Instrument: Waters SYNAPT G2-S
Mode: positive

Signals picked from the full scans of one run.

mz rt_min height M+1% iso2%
526.430 10.04 3.2e3 30 -
547.360 10.04 2.6e3 29 -
184.004 10.04 1.8e3 - -
479.186 10.04 1.0e3 - -
509.404 10.04 7.4e2 - -
399.212 10.04 7.3e2 - -
415.187 10.04 6.9e2 - -
781.509 10.04 4.4e2 - -
125.083 10.04 4.1e2 - -
885.452 10.05 6.3e2 - -
243.174 10.05 5.8e2 - -
765.533 10.05 3.5e2 - -
315.229 10.07 7.9e2 - -
820.497 10.07 7.0e2 - -
483.408 10.07 4.9e2 - -
636.401 10.07 4.9e2 - -
589.842 10.07 3.8e2 - -
313.213 10.09 3.1e3 - -
357.239 10.09 3.0e3 19 -
560.417 10.09 7.0e2 - -
217.195 10.09 5.7e2 - -
625.368 10.09 4.8e2 - -
609.377 10.09 4.2e2 - -
305.246 10.09 4.2e2 - -
137.107 10.09 4.1e2 - -
236.167 10.09 3.9e2 - -
682.560 10.09 3.5e2 - -
209.190 10.11 1.6e3 - -
191.179 10.11 1.4e3 - -
565.369 10.11 8.2e2 - -
516.389 10.11 7.3e2 - -
581.344 10.11 7.2e2 - -
716.549 10.11 7.1e2 47 -
721.505 10.11 6.6e2 - -
737.482 10.11 6.5e2 - -
636.381 10.11 4.2e2 - -
228.232 10.12 1.9e3 - -
477.318 10.12 1.4e3 - -
521.344 10.12 1.1e3 - -
537.317 10.12 8.1e2 - -
493.293 10.12 5.8e2 - -
659.478 10.12 5.4e2 - -
538.321 10.12 5.2e2 - -
455.336 10.12 4.8e2 - -
241.202 10.12 4.2e2 - -
622.319 10.12 4.2e2 - -
128.118 10.12 4.1e2 - -
271.263 10.12 4.1e2 - -
263.237 10.14 2.5e3 - -
600.468 10.14 2.3e3 - -
621.398 10.14 2.0e3 - -
693.459 10.14 9.5e2 - -
357.299 10.14 8.4e2 - -
312.259 10.14 7.8e2 - -
433.292 10.14 5.8e2 - -
692.462 10.14 5.4e2 - -
579.358 10.14 4.9e2 - -
661.559 10.14 4.8e2 - -
859.717 10.14 4.7e2 - -
307.224 10.14 4.7e2 - -
245.227 10.17 1.3e3 - -
693.454 10.17 1.2e3 56 -
639.941 10.17 5.9e2 - -
706.482 10.17 5.0e2 - -
504.336 10.17 4.7e2 - -
855.733 10.17 4.6e2 - -
495.388 10.18 3.1e3 - -
489.218 10.18 2.7e3 - -
584.472 10.18 2.6e3 35 -
677.478 10.18 1.9e3 - -
385.153 10.18 1.9e3 - -
628.498 10.18 1.8e3 36 -
672.524 10.18 1.7e3 40 -
633.454 10.18 1.7e3 - -
465.378 10.18 1.3e3 - -
899.747 10.18 5.6e2 - -
618.428 10.18 4.8e2 - -
645.393 10.18 4.2e2 - -
356.296 10.20 3.1e3 - -
424.362 10.20 2.3e3 - -
649.430 10.20 1.2e3 48 -
497.394 10.20 6.0e2 - -
133.086 10.20 4.9e2 - -
656.430 10.20 4.1e2 - -
576.509 10.20 3.8e2 - -
589.427 10.22 2.8e3 38 -
658.902 10.22 4.9e2 - -
605.404 10.23 1.9e3 - -
606.399 10.23 7.1e2 53 -
565.354 10.23 5.2e2 - -
567.445 10.23 4.6e2 - -
672.925 10.23 4.2e2 - -
589.828 10.23 3.8e2 - -
926.755 10.23 3.7e2 - -
451.155 10.25 8.8e2 - -
816.709 10.25 6.6e2 - -
672.414 10.25 5.6e2 - -
327.251 10.25 5.4e2 - -
257.190 10.25 4.4e2 - -
811.666 10.25 4.0e2 - -
